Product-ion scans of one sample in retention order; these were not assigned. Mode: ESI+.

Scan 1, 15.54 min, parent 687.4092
(685.4343 : 100)

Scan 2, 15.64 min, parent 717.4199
(717.4195 : 9),
(704.4045 : 11),
(703.4059 : 35),
(702.3994 : 100),
(688.4160 : 7),
(687.4130 : 10),
(671.4082 : 14),
(670.4124 : 50),
(669.4022 : 84),
(498.2882 : 10),
(497.2793 : 25),
(481.2428 : 8),
(416.3075 : 14),
(402.2924 : 16)

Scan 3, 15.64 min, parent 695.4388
(649.4259 : 8),
(648.4238 : 24),
(647.4183 : 29),
(592.3575 : 27),
(591.3604 : 50),
(536.3071 : 27),
(535.2974 : 100),
(509.2457 : 25),
(480.2350 : 11),
(479.2358 : 57),
(453.1976 : 7),
(439.2316 : 8),
(423.1704 : 20),
(291.0832 : 9)

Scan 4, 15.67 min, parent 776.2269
(429.0896 : 15),
(371.1008 : 24),
(360.0286 : 20),
(359.0271 : 48),
(357.0665 : 21),
(356.0704 : 45),
(355.0705 : 100),
(300.0634 : 13),
(299.0581 : 47),
(285.0073 : 16),
(281.0515 : 15),
(225.0405 : 16),
(224.0642 : 13),
(223.0594 : 20)

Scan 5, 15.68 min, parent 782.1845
(782.1880 : 100),
(702.4037 : 7),
(373.0968 : 6),
(361.0246 : 10),
(358.0695 : 15),
(357.0670 : 17),
(356.0669 : 17),
(355.0716 : 12),
(302.0597 : 9),
(301.0521 : 11),
(287.0085 : 9),
(285.0107 : 7),
(225.0583 : 8),
(223.0643 : 11)

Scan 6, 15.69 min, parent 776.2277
(429.0876 : 22),
(371.1004 : 27),
(360.0269 : 12),
(359.0281 : 39),
(357.0679 : 18),
(356.0690 : 34),
(355.0694 : 100),
(341.0185 : 14),
(300.0622 : 13),
(299.0623 : 54),
(285.0099 : 30),
(281.0508 : 15),
(225.0444 : 12),
(223.0640 : 34)

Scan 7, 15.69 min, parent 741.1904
(647.4252 : 18),
(415.0350 : 22),
(360.0275 : 14),
(359.0286 : 49),
(355.0696 : 18),
(301.0575 : 17),
(300.0626 : 16),
(299.0618 : 100),
(285.0101 : 18),
(281.0508 : 30),
(239.0957 : 29),
(225.0430 : 17),
(167.0553 : 29),
(149.0443 : 17)

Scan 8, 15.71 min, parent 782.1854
(782.1889 : 100),
(373.0987 : 4),
(361.0274 : 5),
(358.0696 : 7),
(357.0684 : 15),
(356.0688 : 9),
(355.0691 : 8),
(301.0594 : 6),
(300.0619 : 6),
(299.0616 : 5),
(287.0079 : 4),
(285.0095 : 4),
(225.0592 : 4),
(223.0632 : 5)

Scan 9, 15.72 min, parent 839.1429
(784.1901 : 18),
(783.1855 : 48),
(782.1903 : 84),
(781.1877 : 100),
(780.9851 : 3),
(542.1241 : 3),
(541.1306 : 3),
(467.0988 : 5),
(285.0402 : 4),
(223.1822 : 3),
(208.1301 : 3),
(168.0495 : 3)

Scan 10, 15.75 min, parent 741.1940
(415.0371 : 32),
(360.0310 : 21),
(359.0265 : 64),
(355.0665 : 19),
(344.9750 : 22),
(301.0618 : 21),
(300.0636 : 20),
(299.0616 : 100),
(285.0102 : 24),
(281.0516 : 33),
(239.0960 : 36),
(225.0437 : 38),
(167.0548 : 46),
(149.0436 : 23)

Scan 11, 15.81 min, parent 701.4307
(701.4302 : 100),
(672.3892 : 4),
(671.3926 : 7),
(607.3969 : 4),
(575.5026 : 8),
(573.4861 : 9),
(513.2331 : 4),
(390.2532 : 4),
(355.1620 : 4),
(253.1094 : 6),
(195.0960 : 5),
(121.0623 : 5),
(111.0800 : 5)

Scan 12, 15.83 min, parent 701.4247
(701.4312 : 100),
(699.5497 : 1),
(672.3896 : 1),
(671.3840 : 2),
(671.3185 : 1),
(589.5228 : 1),
(573.4866 : 4),
(305.1645 : 1),
(169.0257 : 2),
(119.0871 : 1),
(115.0768 : 1),
(109.1050 : 1)

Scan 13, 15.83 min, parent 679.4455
(663.4567 : 15),
(662.4349 : 20),
(661.4472 : 44),
(607.3898 : 48),
(606.3795 : 29),
(605.3762 : 82),
(551.3227 : 61),
(550.3134 : 22),
(549.3091 : 100),
(496.2682 : 17),
(495.2629 : 67),
(494.2526 : 25),
(493.2479 : 47),
(439.2051 : 16)

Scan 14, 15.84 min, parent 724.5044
(687.4462 : 4),
(686.4373 : 34),
(685.4355 : 100),
(679.4595 : 3),
(663.4501 : 4),
(662.4405 : 3),
(661.4434 : 6),
(607.3878 : 8),
(606.3787 : 4),
(605.3770 : 9),
(552.3253 : 3),
(551.3268 : 11),
(549.3131 : 7),
(495.2643 : 9)

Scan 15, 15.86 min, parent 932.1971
(932.2049 : 100),
(685.4376 : 6),
(355.0733 : 7),
(285.0085 : 7),
(273.1020 : 9),
(225.0593 : 11),
(223.0574 : 7)

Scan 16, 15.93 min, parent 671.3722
(369.1842 : 90),
(315.1877 : 88),
(315.1314 : 100),
(176.1322 : 90),
(111.1161 : 96)

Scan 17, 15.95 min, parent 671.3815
(671.3817 : 100),
(669.5408 : 1),
(669.4176 : 1),
(613.5191 : 1),
(319.2027 : 1),
(309.1686 : 1),
(283.2592 : 1),
(195.0999 : 1),
(193.0864 : 1),
(123.1196 : 1)

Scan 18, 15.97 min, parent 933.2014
(933.1953 : 92),
(931.2056 : 100),
(729.4361 : 6),
(333.2801 : 4),
(179.1263 : 5)

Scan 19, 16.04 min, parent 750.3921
(750.4008 : 4),
(712.3833 : 17),
(711.3818 : 50),
(710.3788 : 50),
(709.3785 : 100),
(623.5319 : 3),
(489.3259 : 3),
(463.3014 : 4),
(357.2002 : 4),
(222.1390 : 4),
(131.0662 : 3)

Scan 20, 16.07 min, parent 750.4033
(747.4790 : 2),
(713.3466 : 3),
(712.3842 : 14),
(711.3807 : 53),
(711.3146 : 4),
(710.3781 : 48),
(709.3799 : 100),
(693.3323 : 3),
(415.2637 : 2)

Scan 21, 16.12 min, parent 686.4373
(686.4387 : 100),
(684.5685 : 1),
(576.4977 : 1),
(574.4838 : 4),
(573.4876 : 7),
(471.2162 : 1),
(313.2706 : 1),
(261.2209 : 3),
(235.1316 : 1),
(169.0239 : 2),
(163.1439 : 1),
(121.0987 : 1),
(109.1028 : 2)

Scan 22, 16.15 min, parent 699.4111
(699.4105 : 100),
(697.5509 : 4),
(573.4853 : 6),
(319.0972 : 4),
(137.0574 : 6),
(121.1039 : 5)

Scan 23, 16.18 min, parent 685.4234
(683.4341 : 21),
(575.4926 : 24),
(574.4922 : 39),
(573.4905 : 100),
(314.2786 : 15),
(261.2225 : 28),
(239.2371 : 13),
(169.0276 : 25),
(166.1005 : 14),
(149.1327 : 13),
(121.1000 : 22),
(112.9994 : 30)

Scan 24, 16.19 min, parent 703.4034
(701.4250 : 64),
(700.4250 : 21),
(686.4055 : 10),
(685.4085 : 9),
(673.3900 : 12),
(672.3893 : 47),
(671.3864 : 100),
(671.2835 : 8),
(647.3694 : 6),
(645.3660 : 13),
(629.3254 : 7),
(595.4700 : 8),
(483.2258 : 12),
(277.0598 : 8)

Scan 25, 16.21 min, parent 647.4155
(593.3587 : 10),
(592.3646 : 30),
(591.3588 : 100),
(591.3046 : 11),
(536.3038 : 27),
(535.2957 : 98),
(535.2263 : 11),
(481.2159 : 11),
(480.2389 : 9),
(479.2318 : 41),
(423.1753 : 13),
(403.2007 : 11),
(367.1094 : 10),
(147.1155 : 9)

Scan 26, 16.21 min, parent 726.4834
(726.4739 : 2),
(687.4456 : 11),
(686.4393 : 42),
(685.4348 : 100),
(685.3626 : 8),
(685.2673 : 2),
(649.4312 : 2),
(648.4237 : 11),
(647.4230 : 13),
(599.5007 : 2),
(592.3658 : 3),
(591.3578 : 7),
(552.3259 : 3),
(535.2985 : 5)

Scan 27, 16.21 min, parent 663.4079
(663.4167 : 14),
(608.4033 : 7),
(607.3824 : 24),
(553.3026 : 6),
(552.3363 : 20),
(552.2928 : 8),
(551.3231 : 54),
(497.2756 : 6),
(496.2661 : 30),
(495.2678 : 100),
(440.2058 : 9),
(439.2038 : 40),
(383.1380 : 11),
(137.0613 : 6)

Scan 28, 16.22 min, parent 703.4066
(703.4095 : 23),
(701.4275 : 22),
(686.4012 : 4),
(685.3964 : 11),
(673.3849 : 11),
(672.3864 : 46),
(671.3827 : 100),
(646.3685 : 6),
(645.3684 : 15),
(595.4626 : 4),
(484.2267 : 4),
(483.2270 : 12),
(293.0906 : 4),
(277.0605 : 4)

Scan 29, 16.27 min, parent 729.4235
(729.4312 : 71),
(687.4475 : 21),
(686.4367 : 61),
(686.3606 : 4),
(685.4343 : 100),
(683.4198 : 9),
(648.4281 : 5),
(647.4123 : 4),
(591.3615 : 4),
(535.3022 : 4),
(473.2014 : 5),
(451.2204 : 8),
(323.2013 : 5),
(301.2133 : 5)

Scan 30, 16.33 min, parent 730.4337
(730.4313 : 100),
(688.4447 : 9),
(687.4417 : 27),
(686.4355 : 80),
(685.4291 : 12),
(684.4142 : 4),
(683.4117 : 10),
(649.4280 : 5),
(473.2015 : 12),
(451.2247 : 11),
(324.1974 : 4),
(323.1957 : 11),
(301.2095 : 6),
(134.9799 : 4)

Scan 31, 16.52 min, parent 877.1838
(616.1373 : 7),
(615.1313 : 16),
(544.1092 : 12),
(543.1181 : 37),
(542.1237 : 62),
(541.1190 : 100),
(469.0907 : 12),
(468.0980 : 22),
(467.1006 : 45),
(434.0703 : 10),
(433.0775 : 32),
(361.0605 : 7),
(360.0622 : 10),
(359.0586 : 45)

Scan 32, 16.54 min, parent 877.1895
(616.1375 : 8),
(615.1405 : 13),
(544.1243 : 8),
(543.1131 : 28),
(542.1206 : 52),
(541.1197 : 100),
(469.0970 : 7),
(468.1013 : 9),
(467.1015 : 50),
(434.0774 : 9),
(433.0739 : 29),
(361.0547 : 8),
(360.0594 : 8),
(359.0568 : 32)

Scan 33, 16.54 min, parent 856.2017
(431.0914 : 33),
(373.0988 : 49),
(361.0255 : 60),
(360.0260 : 30),
(358.0682 : 46),
(357.0689 : 100),
(356.0718 : 87),
(355.0714 : 99),
(301.0572 : 57),
(300.0603 : 62),
(299.0606 : 31),
(286.0050 : 34),
(285.0102 : 36),
(223.0610 : 46)

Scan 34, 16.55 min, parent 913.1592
(913.1647 : 3),
(859.1840 : 5),
(858.1995 : 15),
(857.2068 : 38),
(856.2053 : 57),
(855.2042 : 100),
(542.1294 : 3),
(433.0832 : 3)

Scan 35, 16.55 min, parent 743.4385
(743.4397 : 100),
(741.5872 : 5),
(741.4585 : 23),
(741.3823 : 5),
(702.3934 : 19),
(686.4266 : 5),
(683.4071 : 11),
(303.1779 : 5)

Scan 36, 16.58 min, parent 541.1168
(541.1196 : 100),
(311.2913 : 15),
(302.0242 : 5),
(300.0616 : 5),
(284.2965 : 15),
(283.2635 : 6),
(282.2818 : 7),
(264.2690 : 12),
(256.2630 : 27),
(249.1507 : 5),
(237.0904 : 6),
(221.1109 : 5),
(209.0760 : 6)

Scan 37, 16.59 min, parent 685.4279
(685.4347 : 100),
(683.5787 : 1),
(573.5161 : 1),
(573.4802 : 1),
(571.4607 : 1),
(375.1428 : 1),
(337.1575 : 1),
(311.1669 : 1),
(211.0962 : 1)

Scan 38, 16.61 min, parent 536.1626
(426.7979 : 21),
(408.7780 : 11),
(381.7954 : 15),
(363.7915 : 26),
(344.9769 : 12),
(336.8031 : 21),
(300.0616 : 28),
(299.0611 : 100),
(282.2797 : 17),
(282.0556 : 12),
(281.0517 : 24),
(239.0917 : 15),
(225.0450 : 12),
(149.0441 : 25)

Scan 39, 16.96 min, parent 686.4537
(684.5784 : 45),
(684.4381 : 60),
(683.4152 : 66),
(573.5009 : 51),
(402.2672 : 100),
(401.2777 : 84),
(271.0965 : 52)

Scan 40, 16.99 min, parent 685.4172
(683.5717 : 62),
(609.4124 : 46),
(549.5051 : 49),
(401.2554 : 100),
(323.1825 : 65),
(133.0942 : 46)

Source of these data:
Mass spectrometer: maXis
Run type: blank
Data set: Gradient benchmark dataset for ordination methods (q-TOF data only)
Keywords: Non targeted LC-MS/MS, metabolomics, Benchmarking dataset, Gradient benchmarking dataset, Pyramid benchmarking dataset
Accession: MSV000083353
